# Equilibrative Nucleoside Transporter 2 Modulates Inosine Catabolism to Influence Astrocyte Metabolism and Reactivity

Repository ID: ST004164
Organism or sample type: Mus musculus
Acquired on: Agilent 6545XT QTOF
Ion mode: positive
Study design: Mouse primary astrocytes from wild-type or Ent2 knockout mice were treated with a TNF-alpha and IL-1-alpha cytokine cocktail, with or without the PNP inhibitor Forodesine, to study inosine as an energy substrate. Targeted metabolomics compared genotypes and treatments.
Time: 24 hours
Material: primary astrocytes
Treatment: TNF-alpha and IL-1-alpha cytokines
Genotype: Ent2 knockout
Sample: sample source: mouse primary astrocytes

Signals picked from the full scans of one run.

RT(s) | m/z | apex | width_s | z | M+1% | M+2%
54 | 957.887 | 8.6e2 | 10 | - | - | -
54 | 1193.848 | 2.7e2 | 5 | - | - | -
55 | 190.125 | 5.4e2 | 3 | - | - | -
55 | 477.266 | 1.4e3 | 2 | - | - | -
55 | 235.154 | 1.4e3 | 2 | - | - | -
55 | 521.292 | 1.0e3 | 2 | - | - | -
55 | 489.312 | 9.4e2 | 2 | - | - | -
55 | 246.242 | 8.7e2 | 2 | - | - | -
55 | 103.075 | 8.2e2 | 2 | - | - | -
55 | 218.211 | 8.1e2 | 2 | - | - | -
55 | 652.408 | 7.8e2 | 2 | - | - | -
55 | 565.318 | 7.6e2 | 2 | - | - | -
56 | 564.357 | 1.5e3 | 2 | - | - | -
56 | 648.415 | 1.4e3 | 2 | - | - | -
56 | 59.049 | 1.2e3 | 3 | - | - | -
56 | 257.135 | 1.1e3 | 2 | - | - | -
56 | 306.242 | 1.0e3 | 2 | - | - | -
56 | 608.383 | 9.7e2 | 2 | - | - | -
56 | 393.208 | 9.3e2 | 2 | - | - | -
56 | 87.044 | 7.9e2 | 2 | - | - | -
56 | 289.162 | 7.2e2 | 2 | - | - | -
56 | 423.275 | 7.1e2 | 2 | - | - | -
56 | 614.384 | 6.7e2 | 2 | - | - | -
56 | 245.136 | 6.6e2 | 2 | - | - | -
56 | 592.370 | 6.5e2 | 2 | - | - | -
56 | 445.287 | 6.2e2 | 2 | - | - | -
56 | 251.185 | 5.9e2 | 2 | - | - | -
56 | 548.344 | 5.5e2 | 2 | - | - | -
56 | 658.410 | 5.4e2 | 2 | - | - | -
56 | 284.206 | 4.8e2 | 2 | - | - | -
56 | 344.227 | 1.6e3 | 12 | - | - | -
56 | 349.182 | 9.1e2 | 4 | - | - | -
56 | 172.132 | 4.9e2 | 12 | - | - | -
56 | 158.996 | 4.1e2 | 3 | - | - | -
56 | 84.996 | 3.3e2 | 4 | - | - | -
57 | 101.008 | 9.3e2 | 4 | - | - | -
57 | 143.018 | 6.4e2 | 6 | - | - | -
57 | 125.025 | 4.2e2 | 3 | - | - | -
57 | 179.937 | 3.0e2 | 4 | - | - | -
57 | 305.157 | 1.5e3 | 6 | - | - | -
57 | 434.311 | 5.4e2 | 7 | - | - | -
57 | 144.016 | 3.7e2 | 4 | - | - | -
57 | 138.910 | 3.6e2 | 5 | - | - | -
57 | 165.956 | 2.6e2 | 4 | - | - | -
58 | 83.998 | 3.9e2 | 5 | - | - | -
58 | 77.038 | 3.6e2 | 8 | - | - | -
58 | 141.110 | 6.6e2 | 6 | - | - | -
59 | 99.971 | 3.8e2 | 3 | - | - | -
59 | 163.959 | 5.0e2 | 13 | - | - | -
59 | 724.884 | 2.5e2 | 5 | - | - | -
60 | 146.164 | 7.6e2 | 7 | - | - | -
60 | 152.070 | 5.3e2 | 13 | - | - | -
60 | 91.054 | 3.8e2 | 6 | - | - | -
60 | 175.152 | 3.1e2 | 4 | - | - | -
60 | 194.117 | 1.2e3 | 12 | - | - | -
60 | 222.112 | 5.3e2 | 6 | - | - | -
60 | 728.877 | 4.2e2 | 20 | - | - | -
60 | 255.003 | 3.8e2 | 3 | - | - | -
61 | 215.223 | 1.6e3 | 8 | - | - | -
61 | 129.138 | 6.8e2 | 7 | - | - | -
61 | 473.264 | 6.3e2 | 8 | - | - | -
61 | 109.076 | 3.5e2 | 5 | - | - | -
61 | 72.081 | 3.4e2 | 6 | - | - | -
61 | 235.019 | 2.6e2 | 3 | - | - | -
61 | 158.165 | 4.8e2 | 15 | - | - | -
62 | 203.222 | 6.8e2 | 7 | - | - | -
62 | 89.108 | 3.5e2 | 4 | - | - | -
62 | 135.080 | 3.2e2 | 3 | - | - | -
65 | 838.907 | 4.2e2 | 3 | - | - | -
65 | 1074.869 | 4.0e2 | 2 | - | - | -
65 | 327.200 | 1.2e3 | 12 | - | - | -
65 | 300.201 | 8.8e2 | 4 | - | - | -
65 | 520.331 | 3.5e2 | 2 | - | - | -
66 | 227.176 | 1.4e3 | 5 | - | - | -
66 | 371.226 | 3.5e2 | 2 | - | - | -
66 | 187.053 | 1.6e3 | 6 | - | - | -
66 | 133.086 | 1.4e3 | 12 | - | - | -
66 | 130.159 | 8.8e2 | 5 | - | - | -
66 | 110.047 | 5.9e2 | 4 | - | - | -
66 | 226.180 | 5.3e2 | 4 | - | - | -
66 | 143.082 | 5.1e2 | 8 | - | - | -
66 | 177.112 | 5.0e2 | 15 | - | - | -
66 | 115.087 | 4.0e2 | 5 | - | - | -
66 | 105.954 | 3.8e2 | 16 | - | - | -
66 | 82.029 | 3.7e2 | 2 | - | - | -
66 | 138.938 | 3.6e2 | 3 | - | - | -
66 | 116.070 | 3.2e2 | 8 | - | - | -
66 | 168.011 | 2.9e2 | 3 | - | - | -
67 | 366.000 | 8.5e2 | 5 | - | - | -
67 | 286.997 | 8.4e2 | 4 | - | - | -
67 | 202.179 | 6.6e2 | 14 | - | - | -
67 | 402.071 | 3.5e2 | 4 | - | - | -
67 | 316.987 | 4.8e2 | 7 | - | - | -
67 | 222.112 | 3.8e2 | 6 | - | - | -
67 | 98.059 | 2.8e2 | 4 | - | - | -
68 | 386.083 | 7.3e2 | 6 | - | - | -
68 | 95.060 | 3.2e2 | 8 | - | - | -
69 | 255.181 | 6.7e2 | 5 | - | - | -
69 | 112.076 | 3.5e2 | 3 | - | - | -
69 | 85.910 | 2.8e2 | 6 | - | - | -
70 | 228.195 | 4.7e2 | 14 | - | - | -
70 | 251.981 | 3.3e2 | 5 | - | - | -
71 | 434.311 | 2.5e2 | 3 | - | - | -
71 | 223.976 | 5.4e2 | 10 | - | - | -
71 | 425.362 | 3.1e2 | 8 | - | - | -
72 | 149.023 | 7.4e2 | 23 | - | - | -
72 | 427.377 | 5.5e2 | 24 | - | - | -
72 | 492.915 | 3.7e2 | 9 | - | - | -
72 | 487.960 | 3.7e2 | 5 | - | - | -
72 | 391.283 | 3.7e2 | 9 | - | - | -
73 | 726.881 | 5.2e2 | 20 | - | - | -
73 | 139.051 | 4.8e2 | 11 | - | - | -
73 | 245.100 | 3.0e2 | 3 | - | - | -
73 | 167.107 | 1.1e3 | 9 | - | - | -
73 | 139.972 | 6.4e2 | 11 | - | - | -
73 | 85.065 | 4.6e2 | 20 | - | - | -
73 | 375.934 | 4.3e2 | 19 | - | - | -
73 | 151.112 | 3.5e2 | 5 | - | - | -
73 | 721.926 | 3.2e2 | 5 | - | - | -
74 | 155.945 | 1.4e3 | 5 | - | - | -
74 | 113.060 | 9.7e2 | 20 | - | - | -
74 | 102.127 | 8.6e2 | 5 | - | - | -
74 | 195.137 | 7.0e2 | 3 | - | - | -
74 | 153.091 | 6.8e2 | 19 | - | - | -
74 | 183.102 | 5.6e2 | 21 | - | - | -
74 | 267.157 | 3.5e2 | 3 | - | - | -
74 | 485.963 | 3.1e2 | 5 | - | - | -
74 | 389.911 | 2.9e2 | 4 | - | - | -
74 | 57.070 | 2.8e2 | 2 | - | - | -
74 | 120.081 | 1.2e3 | 4 | - | - | -
74 | 288.288 | 9.4e2 | 8 | - | - | -
74 | 88.112 | 6.7e2 | 4 | - | - | -
74 | 107.086 | 6.1e2 | 17 | - | - | -
74 | 317.174 | 6.1e2 | 3 | - | - | -
74 | 101.040 | 5.6e2 | 3 | - | - | -
74 | 373.937 | 5.2e2 | 19 | - | - | -
74 | 157.943 | 4.5e2 | 7 | - | - | -
74 | 251.998 | 4.1e2 | 5 | - | - | -
74 | 391.909 | 3.8e2 | 3 | - | - | -
74 | 193.122 | 3.5e2 | 5 | - | - | -
74 | 135.117 | 2.9e2 | 4 | - | - | -
75 | 387.100 | 1.5e3 | 4 | - | - | -
75 | 74.096 | 1.4e3 | 6 | - | - | -
75 | 81.070 | 1.4e3 | 7 | - | - | -
75 | 106.065 | 1.2e3 | 4 | - | - | -
75 | 59.049 | 1.1e3 | 7 | - | - | -
75 | 95.086 | 1.1e3 | 16 | - | - | -
75 | 134.096 | 1.0e3 | 4 | - | - | -
75 | 134.063 | 9.0e2 | 5 | - | - | -
75 | 84.003 | 7.8e2 | 5 | - | - | -
75 | 159.059 | 7.1e2 | 5 | - | - | -
75 | 166.060 | 4.5e2 | 5 | - | - | -
75 | 270.978 | 4.2e2 | 2 | - | - | -
75 | 239.127 | 3.6e2 | 5 | - | - | -
75 | 90.091 | 3.5e2 | 3 | - | - | -
75 | 283.153 | 2.9e2 | 4 | - | - | -
75 | 148.112 | 1.6e3 | 4 | - | - | -
75 | 79.054 | 1.3e3 | 5 | - | - | -
75 | 372.139 | 1.1e3 | 3 | - | - | -
75 | 516.336 | 1.0e3 | 5 | - | - | -
75 | 93.070 | 6.1e2 | 20 | - | - | -
75 | 161.107 | 5.4e2 | 3 | - | - | -
75 | 55.989 | 5.0e2 | 5 | - | - | -
75 | 147.091 | 4.8e2 | 3 | - | - | -
75 | 178.873 | 4.5e2 | 3 | - | - | -
75 | 86.971 | 4.0e2 | 3 | - | - | -
75 | 203.976 | 3.9e2 | 4 | - | - | -
75 | 240.195 | 3.4e2 | 3 | - | - | -
75 | 185.117 | 3.1e2 | 4 | - | - | -
75 | 225.111 | 2.5e2 | 3 | - | - | -
76 | 162.127 | 1.6e3 | 5 | - | - | -
76 | 237.195 | 1.4e3 | 4 | - | - | -
76 | 83.050 | 1.3e3 | 4 | - | - | -
76 | 103.086 | 1.2e3 | 21 | - | - | -
76 | 154.123 | 1.1e3 | 5 | - | - | -
76 | 212.143 | 1.1e3 | 5 | - | - | -
76 | 235.019 | 1.1e3 | 6 | - | - | -
76 | 139.075 | 9.4e2 | 7 | - | - | -
76 | 461.042 | 9.2e2 | 4 | - | - | -
76 | 118.013 | 9.0e2 | 6 | - | - | -
76 | 176.875 | 6.9e2 | 6 | - | - | -
76 | 182.153 | 5.2e2 | 4 | - | - | -
76 | 208.170 | 4.7e2 | 4 | - | - | -
76 | 329.157 | 4.6e2 | 5 | - | - | -
76 | 374.944 | 4.3e2 | 3 | - | - | -
76 | 390.918 | 4.3e2 | 3 | - | - | -
76 | 227.127 | 3.7e2 | 4 | - | - | -
76 | 166.122 | 3.5e2 | 3 | - | - | -
76 | 251.125 | 3.3e2 | 5 | - | - | -
76 | 295.152 | 3.0e2 | 3 | - | - | -
76 | 209.155 | 3.0e2 | 4 | - | - | -
76 | 77.038 | 1.5e3 | 5 | - | - | -
76 | 152.107 | 1.4e3 | 5 | - | - | -
76 | 107.072 | 1.4e3 | 5 | - | - | -
76 | 99.044 | 1.2e3 | 11 | - | - | -
76 | 178.158 | 1.1e3 | 4 | - | - | -
76 | 128.106 | 1.1e3 | 2 | - | - | -
76 | 109.101 | 8.0e2 | 9 | - | - | -
76 | 248.051 | 6.6e2 | 3 | - | - | -
76 | 226.158 | 6.4e2 | 5 | - | - | -
